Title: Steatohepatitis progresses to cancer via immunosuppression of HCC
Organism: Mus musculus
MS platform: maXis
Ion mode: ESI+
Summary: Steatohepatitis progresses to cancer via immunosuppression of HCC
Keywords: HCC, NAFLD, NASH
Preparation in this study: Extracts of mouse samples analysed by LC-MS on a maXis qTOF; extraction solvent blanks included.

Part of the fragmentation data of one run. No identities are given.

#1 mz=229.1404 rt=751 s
ProductMz | Int.
118.9653 | 8
142.0793 | 9
146.9564 | 5
153.0442 | 8
167.0618 | 7
181.9657 | 9
184.8859 | 14
190.9070 | 10
191.1267 | 14
229.1427 | 100

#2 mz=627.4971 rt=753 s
ProductMz | Int.
190.9031 | 11
203.0235 | 8
223.2099 | 8
233.1526 | 10
252.2323 | 10
257.1041 | 8
279.2294 | 8
299.0659 | 9
347.2630 | 9
515.2516 | 10
610.4219 | 11
624.4348 | 11
624.4696 | 31
625.3756 | 13
625.4810 | 47
625.5381 | 8
625.9277 | 16
627.4896 | 100

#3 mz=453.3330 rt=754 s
ProductMz | Int.
125.0867 | 5
187.0390 | 22
188.0468 | 4
195.0200 | 4
207.9724 | 4
218.9048 | 4
228.2391 | 10
286.9368 | 4
300.9959 | 4
302.8199 | 4
342.7707 | 4
394.0590 | 5
395.2834 | 4
435.1688 | 6
438.3876 | 4
451.2306 | 4
451.3737 | 9
453.3355 | 100

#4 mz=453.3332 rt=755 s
ProductMz | Int.
82.0701 | 6
98.9830 | 6
127.0206 | 13
186.9699 | 5
187.0383 | 33
188.0476 | 6
189.9193 | 6
213.0741 | 6
216.9271 | 8
284.8122 | 10
286.0092 | 6
300.8445 | 6
333.2004 | 8
375.3889 | 10
413.3244 | 5
451.2508 | 7
451.4016 | 6
453.3354 | 100

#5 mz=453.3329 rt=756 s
ProductMz | Int.
183.0412 | 8
185.8949 | 8
186.9735 | 9
187.0369 | 34
188.0419 | 17
192.1849 | 6
215.0959 | 6
226.8318 | 9
254.1015 | 6
273.0459 | 8
325.3122 | 7
339.1353 | 7
380.8020 | 6
384.4466 | 6
389.4652 | 8
450.3442 | 7
451.3177 | 9
453.3313 | 100

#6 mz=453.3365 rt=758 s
ProductMz | Int.
171.0876 | 16
172.0072 | 11
187.0372 | 100
188.9575 | 10
198.1867 | 8
215.9660 | 20
219.1568 | 10
226.0397 | 17
301.1386 | 11
342.7750 | 8
343.1646 | 8
363.8738 | 10
409.3455 | 12
414.2232 | 10
450.3579 | 13
450.4846 | 14
451.2576 | 14
451.3102 | 18

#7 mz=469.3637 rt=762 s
ProductMz | Int.
87.0438 | 8
145.0909 | 9
177.1641 | 9
186.0882 | 8
201.1166 | 24
216.0956 | 8
216.1389 | 100
217.1421 | 10
303.1371 | 13
397.1216 | 7
426.7872 | 7
466.4809 | 13
466.5200 | 11
466.5481 | 10
467.2325 | 10
467.3424 | 7
467.4088 | 19
469.3689 | 65

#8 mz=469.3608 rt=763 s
ProductMz | Int.
95.0869 | 5
144.0826 | 4
162.9944 | 5
165.0888 | 4
173.0823 | 18
186.0926 | 5
201.1170 | 38
216.1407 | 100
234.1522 | 6
284.8144 | 4
448.2240 | 4
456.3424 | 5
463.8942 | 8
466.3603 | 6
466.5286 | 31
467.3446 | 8
467.5431 | 31
469.3650 | 77

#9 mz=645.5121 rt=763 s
ProductMz | Int.
115.9652 | 8
133.9744 | 7
202.1223 | 7
228.9443 | 5
236.9390 | 5
265.1094 | 5
286.1833 | 6
301.2170 | 5
337.1794 | 7
362.2369 | 5
560.9955 | 6
624.4404 | 9
642.4627 | 23
642.7750 | 7
643.1486 | 6
643.3744 | 6
643.4894 | 86
645.5063 | 100

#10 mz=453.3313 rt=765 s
ProductMz | Int.
91.0392 | 5
133.0992 | 4
167.9926 | 4
187.0370 | 76
187.0762 | 4
188.0436 | 5
188.0763 | 4
211.1046 | 4
223.1216 | 5
237.2747 | 4
284.8130 | 3
291.8770 | 3
436.2268 | 4
451.1790 | 4
451.2812 | 5
451.3503 | 7
451.7744 | 4
453.3343 | 100

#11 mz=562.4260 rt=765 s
ProductMz | Int.
294.1104 | 17
295.1197 | 9
308.1312 | 23
322.1422 | 10
336.1538 | 6
364.1970 | 6
379.2186 | 8
406.2443 | 14
434.2676 | 9
448.2940 | 9
504.3445 | 6
542.4899 | 11
559.1351 | 6
559.3867 | 7
559.4385 | 7
559.5104 | 9
560.5182 | 6
562.4258 | 100

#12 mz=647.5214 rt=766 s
ProductMz | Int.
101.0725 | 2
139.0697 | 2
164.9188 | 2
183.1424 | 2
192.0685 | 2
229.2023 | 2
298.9832 | 2
306.3334 | 2
307.7073 | 2
348.2602 | 2
365.2674 | 7
366.2567 | 2
432.2674 | 2
445.9361 | 2
644.4852 | 9
644.5443 | 2
645.5142 | 27
647.5193 | 100

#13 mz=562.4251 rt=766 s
ProductMz | Int.
295.1205 | 13
308.1284 | 16
309.1246 | 5
378.2012 | 8
406.2336 | 10
518.3679 | 5
530.3902 | 6
542.4942 | 10
546.3897 | 10
547.3845 | 6
548.4106 | 5
559.3852 | 17
559.4414 | 5
559.4761 | 5
559.5121 | 13
560.1332 | 10
560.3865 | 5
562.4255 | 100

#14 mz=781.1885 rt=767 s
ProductMz | Int.
184.0744 | 11
223.0675 | 3
269.8875 | 3
300.0641 | 3
355.0690 | 3
371.1036 | 5
373.0940 | 6
431.0793 | 3
446.1129 | 3
447.1256 | 4
505.0966 | 6
693.9944 | 3
777.5159 | 3
777.5563 | 4
778.5728 | 3
779.5085 | 4
779.6198 | 4
781.1895 | 100

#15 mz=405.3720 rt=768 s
ProductMz | Int.
83.0839 | 1
99.1200 | 2
111.0438 | 4
124.0513 | 1
137.0594 | 3
170.0255 | 1
177.0871 | 1
179.1040 | 1
184.8899 | 1
237.0616 | 1
269.1071 | 1
297.7808 | 2
339.3901 | 2
380.0212 | 1
384.1957 | 1
403.3506 | 14
403.7252 | 2
405.3723 | 100

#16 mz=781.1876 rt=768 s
ProductMz | Int.
184.0710 | 15
223.0627 | 4
225.0516 | 4
263.2367 | 3
269.1270 | 2
301.0526 | 3
355.0610 | 5
356.0836 | 3
357.0832 | 3
361.0269 | 3
371.1046 | 5
372.1096 | 5
446.1200 | 3
505.1124 | 3
769.8333 | 3
779.5238 | 3
779.5770 | 6
781.1838 | 100

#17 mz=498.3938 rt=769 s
ProductMz | Int.
144.0869 | 4
158.0933 | 3
172.0766 | 7
173.0850 | 10
201.0854 | 3
201.1157 | 31
202.1192 | 4
216.0928 | 4
216.1372 | 100
234.1467 | 5
241.0132 | 4
284.8096 | 4
362.9397 | 3
440.3123 | 4
454.3322 | 7
479.3280 | 4
495.4491 | 3
496.3753 | 5

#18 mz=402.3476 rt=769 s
ProductMz | Int.
85.0991 | 5
111.0443 | 11
136.0862 | 5
137.0588 | 13
138.0685 | 6
171.1003 | 5
177.0413 | 10
177.0945 | 17
211.1319 | 7
220.9982 | 6
276.7890 | 5
293.0067 | 5
332.0045 | 8
339.9917 | 9
386.3486 | 5
400.2188 | 6
400.2916 | 9
402.3501 | 100

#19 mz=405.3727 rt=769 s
ProductMz | Int.
86.1037 | 2
122.0697 | 3
135.1174 | 3
137.0540 | 3
150.0671 | 2
151.0273 | 2
177.0813 | 2
199.0963 | 3
214.0601 | 3
238.9069 | 2
239.0927 | 2
243.2619 | 2
283.2265 | 2
327.3090 | 2
403.2729 | 2
403.3525 | 20
403.4812 | 2
405.3705 | 100

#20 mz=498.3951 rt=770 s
ProductMz | Int.
95.0854 | 8
167.0696 | 13
172.0739 | 14
187.0948 | 8
188.0490 | 8
188.1139 | 13
201.1135 | 66
216.1397 | 100
217.1351 | 13
232.1249 | 9
234.1447 | 11
240.1537 | 7
402.3229 | 8
413.3533 | 9
454.3581 | 17
496.0229 | 9
496.3708 | 17
498.3989 | 24

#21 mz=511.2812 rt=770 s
ProductMz | Int.
142.9378 | 100
230.1509 | 6
283.2860 | 5
306.2801 | 7
347.1860 | 6
381.7549 | 5
389.3325 | 5
411.2700 | 6
424.7531 | 7
433.1427 | 6
464.8397 | 5
465.2085 | 6
469.7872 | 5
492.5024 | 7
508.5450 | 15
509.4168 | 6
509.5472 | 8
511.2773 | 25

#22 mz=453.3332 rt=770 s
ProductMz | Int.
98.9843 | 1
119.0068 | 1
187.0362 | 37
187.0784 | 1
187.1389 | 1
188.0407 | 3
205.0429 | 4
234.0275 | 1
249.1191 | 1
393.1281 | 1
401.6663 | 1
412.3228 | 1
437.2641 | 1
450.2873 | 1
451.3077 | 1
451.3517 | 1
451.4183 | 1
453.3327 | 100

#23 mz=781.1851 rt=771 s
ProductMz | Int.
184.0732 | 33
220.0402 | 3
223.1467 | 4
227.9086 | 3
268.9899 | 3
285.0046 | 4
348.7781 | 4
355.0641 | 5
422.9346 | 3
615.4532 | 4
682.0626 | 3
725.5262 | 3
725.8283 | 3
771.8486 | 3
777.5050 | 5
779.5435 | 5
779.5969 | 4
781.1857 | 100

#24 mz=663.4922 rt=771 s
ProductMz | Int.
137.1333 | 3
347.2614 | 2
359.2741 | 3
363.2295 | 3
369.2301 | 3
381.3132 | 2
391.2534 | 3
421.2668 | 7
523.4722 | 14
524.4773 | 5
576.4532 | 5
645.4767 | 3
660.4684 | 3
660.5486 | 5
661.4521 | 4
661.5056 | 8
661.5878 | 2
663.4907 | 100

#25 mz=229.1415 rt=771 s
ProductMz | Int.
145.9488 | 5
146.9628 | 6
160.9954 | 7
163.9617 | 6
164.1853 | 4
184.8857 | 22
186.0890 | 5
186.9565 | 5
186.9800 | 7
189.1130 | 7
190.9033 | 6
211.1280 | 7
229.1415 | 100

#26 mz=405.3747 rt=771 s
ProductMz | Int.
85.1024 | 3
109.0969 | 4
111.0461 | 7
124.0528 | 4
125.1353 | 4
151.0744 | 4
203.1822 | 3
259.9983 | 4
281.2241 | 5
289.1633 | 4
317.1826 | 4
340.1526 | 3
357.1960 | 5
386.0602 | 7
403.1906 | 4
403.3130 | 4
403.3512 | 15
405.3724 | 100

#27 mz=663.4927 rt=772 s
ProductMz | Int.
101.0671 | 3
334.2371 | 3
365.2834 | 2
369.2474 | 3
370.2481 | 3
421.2702 | 8
435.2990 | 3
523.4028 | 2
523.4644 | 12
524.4695 | 5
576.4606 | 8
645.4615 | 3
661.0497 | 2
661.3592 | 2
661.4011 | 2
661.4617 | 5
661.5347 | 4
663.4909 | 100

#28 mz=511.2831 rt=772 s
ProductMz | Int.
140.0711 | 7
142.9378 | 100
144.9368 | 10
149.1342 | 7
160.9481 | 8
188.1029 | 7
189.0555 | 10
198.0424 | 7
230.1579 | 17
257.1490 | 10
310.9823 | 7
318.7885 | 10
322.8403 | 13
342.0916 | 11
436.3371 | 7
506.8435 | 9
508.5508 | 9
509.5394 | 9

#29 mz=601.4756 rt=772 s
ProductMz | Int.
89.0626 | 7
135.0789 | 4
158.0093 | 5
166.1303 | 4
168.1222 | 6
264.8549 | 5
308.9947 | 8
314.1898 | 5
390.2191 | 6
396.1399 | 5
515.5110 | 5
522.4367 | 5
598.3818 | 7
598.4506 | 16
599.0559 | 5
599.4619 | 39
599.5566 | 5
601.4781 | 100

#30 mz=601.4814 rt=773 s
ProductMz | Int.
201.1620 | 3
212.9032 | 4
254.9565 | 3
262.8400 | 4
263.2323 | 3
318.2242 | 3
321.2351 | 5
324.3137 | 3
325.2390 | 6
334.1434 | 4
458.3207 | 5
585.4114 | 3
586.5210 | 3
598.4492 | 26
598.8878 | 4
599.2477 | 3
599.4695 | 25
601.4745 | 100

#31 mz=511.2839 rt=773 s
ProductMz | Int.
142.9386 | 100
160.9498 | 17
196.1564 | 9
208.9103 | 7
217.1430 | 8
229.9712 | 8
230.1517 | 14
298.9488 | 8
401.2045 | 9
419.1155 | 7
453.2462 | 11
473.3583 | 9
480.3594 | 8
508.3749 | 10
508.4024 | 9
508.5386 | 18
509.5672 | 17
511.2809 | 24

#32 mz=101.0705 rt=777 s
ProductMz | Int.
99.0091 | 8
101.0707 | 100

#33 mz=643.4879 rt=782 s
ProductMz | Int.
95.0871 | 7
149.1316 | 6
173.0859 | 6
223.1324 | 10
263.1671 | 15
276.1918 | 7
316.3054 | 7
363.2584 | 16
364.2496 | 6
399.2786 | 19
539.5052 | 6
576.5059 | 8
579.4885 | 6
630.4959 | 7
640.4383 | 9
641.4673 | 42
641.5438 | 18
643.4973 | 100

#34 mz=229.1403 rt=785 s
ProductMz | Int.
119.9699 | 6
121.9743 | 9
143.9907 | 8
145.9493 | 7
162.9946 | 4
163.9400 | 6
186.9759 | 7
187.0972 | 7
189.0650 | 8
189.1104 | 9
197.0771 | 9
204.0989 | 7
211.1270 | 10
214.0320 | 9
229.1429 | 100

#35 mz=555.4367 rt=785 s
ProductMz | Int.
109.1046 | 5
142.9374 | 14
253.2253 | 5
254.2868 | 6
266.2873 | 7
270.2782 | 5
276.1286 | 8
277.1420 | 4
278.1497 | 4
511.2867 | 6
529.2893 | 5
536.5062 | 6
537.5134 | 11
538.5066 | 7
539.5281 | 4
552.4742 | 5
552.6237 | 4
555.4378 | 100

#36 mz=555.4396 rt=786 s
ProductMz | Int.
142.9398 | 23
190.9080 | 4
209.1633 | 4
253.2200 | 3
254.2151 | 4
254.2462 | 5
254.2944 | 4
266.2502 | 3
276.1330 | 5
316.0878 | 4
487.9958 | 4
511.2841 | 15
512.2813 | 12
536.4992 | 28
537.4990 | 6
538.4963 | 4
553.4186 | 7
555.4373 | 100

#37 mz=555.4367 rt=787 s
ProductMz | Int.
97.1001 | 6
142.9388 | 40
160.1883 | 8
160.9492 | 9
255.2511 | 8
266.2859 | 8
284.2936 | 9
302.3066 | 8
383.1639 | 7
511.2867 | 27
512.3066 | 7
520.5068 | 12
536.5105 | 33
537.5082 | 8
538.4847 | 11
538.5153 | 13
553.3968 | 7
555.4338 | 100

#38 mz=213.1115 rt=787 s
ProductMz | Int.
149.1338 | 7
153.0643 | 6
213.1138 | 100

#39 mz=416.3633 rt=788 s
ProductMz | Int.
97.0959 | 4
101.0695 | 5
121.0638 | 7
138.0637 | 5
150.0675 | 17
151.0756 | 100
152.0794 | 14
190.8987 | 9
191.1083 | 5
205.1132 | 5
233.1534 | 5
251.0611 | 5
290.0922 | 8
369.7299 | 6
371.1738 | 7
414.1788 | 7
414.3475 | 11
416.3674 | 94

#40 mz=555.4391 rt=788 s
ProductMz | Int.
82.0657 | 8
117.9566 | 7
142.9373 | 34
233.8737 | 8
252.2726 | 16
270.2753 | 7
276.1307 | 9
284.2936 | 17
302.3017 | 14
326.3199 | 8
511.2841 | 14
513.3030 | 7
520.5237 | 13
535.5095 | 7
536.4932 | 20
538.5182 | 21
552.5325 | 12
555.4397 | 100

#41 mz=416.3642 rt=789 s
ProductMz | Int.
80.9472 | 5
122.0745 | 3
135.0798 | 5
138.0666 | 3
145.0562 | 3
150.0688 | 10
151.0749 | 33
152.0850 | 3
177.0834 | 5
190.9008 | 5
191.1082 | 14
205.1205 | 3
206.1239 | 4
216.8306 | 3
227.9522 | 3
249.8642 | 3
397.1658 | 3
416.3641 | 100

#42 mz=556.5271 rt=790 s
ProductMz | Int.
81.0697 | 10
142.9431 | 17
237.1983 | 10
240.2714 | 10
255.2545 | 10
266.2866 | 22
284.2926 | 66
303.3383 | 12
308.2946 | 15
468.4263 | 20
520.5085 | 17
536.5005 | 31
537.5052 | 12
538.5217 | 46
539.5214 | 18
554.4413 | 10
554.5173 | 25
556.5333 | 100

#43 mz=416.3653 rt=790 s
ProductMz | Int.
122.0763 | 2
135.0812 | 2
150.0681 | 4
151.0409 | 2
151.0755 | 39
152.0622 | 4
152.0817 | 4
176.0841 | 3
177.0872 | 5
191.1054 | 6
206.1274 | 2
207.2101 | 2
267.1274 | 2
291.2342 | 2
316.2941 | 3
333.2712 | 3
401.3341 | 2
416.3654 | 100

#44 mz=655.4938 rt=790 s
ProductMz | Int.
101.0709 | 10
221.2269 | 6
286.0967 | 7
287.1978 | 6
308.2630 | 14
319.2301 | 7
326.2649 | 11
355.2789 | 7
375.2514 | 23
385.1560 | 8
395.2836 | 7
413.3050 | 12
524.8438 | 6
618.5435 | 6
634.5135 | 6
653.4308 | 6
653.5237 | 19
655.4871 | 100

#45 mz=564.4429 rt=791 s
ProductMz | Int.
175.0961 | 5
188.1066 | 5
199.0072 | 3
202.1206 | 13
213.0119 | 3
222.1910 | 3
438.3490 | 26
520.3758 | 5
526.3207 | 3
548.4097 | 43
549.4072 | 13
550.4112 | 4
561.3620 | 3
561.4319 | 4
561.5009 | 4
562.4456 | 39
562.5212 | 4
564.4399 | 100

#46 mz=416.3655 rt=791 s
ProductMz | Int.
80.9459 | 3
83.0846 | 4
95.0840 | 3
136.0762 | 4
150.0678 | 12
151.0753 | 66
152.0862 | 9
176.0898 | 3
177.0898 | 4
189.1269 | 5
191.1075 | 32
192.1012 | 4
204.1177 | 5
205.1241 | 13
258.8830 | 4
284.2091 | 5
289.2196 | 4
416.3658 | 100

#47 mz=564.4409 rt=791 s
ProductMz | Int.
158.9655 | 4
174.0925 | 7
188.1117 | 4
189.1047 | 3
202.1203 | 5
215.1247 | 4
217.1413 | 6
224.1090 | 3
308.1255 | 3
438.3282 | 7
520.3751 | 11
548.4127 | 42
549.4118 | 14
550.4134 | 7
561.4012 | 3
561.4717 | 3
562.4420 | 37
564.4409 | 100

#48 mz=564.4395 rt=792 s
ProductMz | Int.
174.0931 | 4
175.9835 | 4
188.1060 | 7
202.1229 | 18
216.1378 | 5
438.3452 | 10
520.3786 | 10
521.3837 | 4
522.3886 | 4
544.4829 | 6
548.4108 | 31
549.4073 | 11
550.4117 | 3
561.4156 | 4
561.4949 | 3
562.4468 | 22
562.5183 | 3
564.4426 | 100

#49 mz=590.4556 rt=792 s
ProductMz | Int.
177.0528 | 5
188.1200 | 4
195.1043 | 3
202.1237 | 11
217.1482 | 6
383.1881 | 5
477.3935 | 3
534.4156 | 3
546.4039 | 4
547.4022 | 6
548.4339 | 3
574.4241 | 36
575.4254 | 16
577.4261 | 5
587.4349 | 3
587.5027 | 7
587.5441 | 10
590.4545 | 100

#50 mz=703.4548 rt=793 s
ProductMz | Int.
272.7130 | 2
293.9612 | 2
371.1055 | 2
419.2519 | 3
421.2500 | 2
451.1948 | 2
471.3305 | 2
527.4816 | 2
561.4813 | 5
631.0760 | 2
669.4752 | 3
671.5272 | 2
700.5089 | 8
701.3973 | 2
701.4348 | 3
701.5413 | 10
701.6186 | 2
703.4575 | 100

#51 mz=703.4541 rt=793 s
ProductMz | Int.
165.1342 | 2
250.1558 | 1
308.1474 | 1
419.1831 | 1
433.1370 | 1
435.0079 | 2
445.1320 | 1
561.4951 | 1
649.9519 | 1
683.4802 | 1
699.9129 | 2
700.4523 | 2
700.4974 | 4
700.5540 | 2
701.4451 | 1
701.4802 | 2
701.5282 | 3
703.4529 | 100

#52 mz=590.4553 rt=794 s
ProductMz | Int.
121.0988 | 3
177.0496 | 3
188.1057 | 5
202.1217 | 13
296.1292 | 4
308.1208 | 2
322.1483 | 3
385.2084 | 3
511.2868 | 3
546.3929 | 2
561.4155 | 2
574.4274 | 25
575.4263 | 10
576.4482 | 5
587.4763 | 4
587.5458 | 4
588.4250 | 3
590.4582 | 100

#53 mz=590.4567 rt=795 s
ProductMz | Int.
177.0531 | 6
195.0685 | 5
202.1222 | 13
217.1463 | 6
230.1577 | 3
256.1667 | 3
399.3961 | 3
561.4144 | 3
562.4199 | 3
574.4240 | 26
575.4284 | 11
576.4291 | 7
587.3771 | 6
587.4424 | 3
587.4775 | 5
587.5416 | 8
588.5701 | 4
590.4574 | 100

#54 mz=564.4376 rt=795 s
ProductMz | Int.
89.1100 | 8
188.0891 | 8
202.1214 | 9
245.2321 | 7
264.2666 | 30
265.2746 | 23
282.1636 | 8
310.3071 | 7
321.2302 | 6
504.3883 | 7
520.3685 | 12
544.5046 | 27
545.5211 | 6
548.4046 | 24
549.4192 | 11
561.5671 | 10
562.4391 | 25
564.4402 | 100

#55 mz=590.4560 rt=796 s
ProductMz | Int.
174.0896 | 7
177.0552 | 9
188.1074 | 8
195.0673 | 8
202.1213 | 4
217.1466 | 9
278.1171 | 4
308.1377 | 6
322.1438 | 5
364.1874 | 5
519.3900 | 4
574.4258 | 37
575.4323 | 7
587.5464 | 14
588.4313 | 4
588.4958 | 7
588.5472 | 10
590.4600 | 100

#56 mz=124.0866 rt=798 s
ProductMz | Int.
107.0596 | 1
124.0869 | 100

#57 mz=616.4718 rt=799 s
ProductMz | Int.
89.0503 | 5
177.1355 | 6
184.8899 | 7
191.0413 | 5
202.1261 | 13
216.1388 | 15
335.8960 | 5
337.1597 | 11
362.1728 | 5
378.2025 | 5
419.2510 | 5
423.2660 | 5
531.3714 | 10
544.3785 | 5
602.4577 | 9
613.4814 | 10
614.4747 | 6
616.4719 | 100

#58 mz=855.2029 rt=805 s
ProductMz | Int.
163.0419 | 4
226.0556 | 3
283.0176 | 6
299.0568 | 6
355.0690 | 10
362.0228 | 5
371.1043 | 5
372.0994 | 5
394.1764 | 3
429.0937 | 6
516.6999 | 3
818.1602 | 6
820.3439 | 4
851.0826 | 4
851.2563 | 7
853.1830 | 4
853.3442 | 4
855.2020 | 100

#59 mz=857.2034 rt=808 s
ProductMz | Int.
157.1282 | 10
359.0800 | 5
365.2669 | 5
373.0919 | 6
374.0862 | 5
547.3409 | 5
625.3891 | 5
685.5727 | 6
802.0670 | 5
812.1843 | 6
825.7864 | 5
826.9503 | 9
853.5659 | 7
855.1306 | 9
855.2078 | 100
855.5949 | 6
855.6658 | 7
857.2079 | 79

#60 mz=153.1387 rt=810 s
ProductMz | Int.
89.0502 | 11
153.1384 | 100
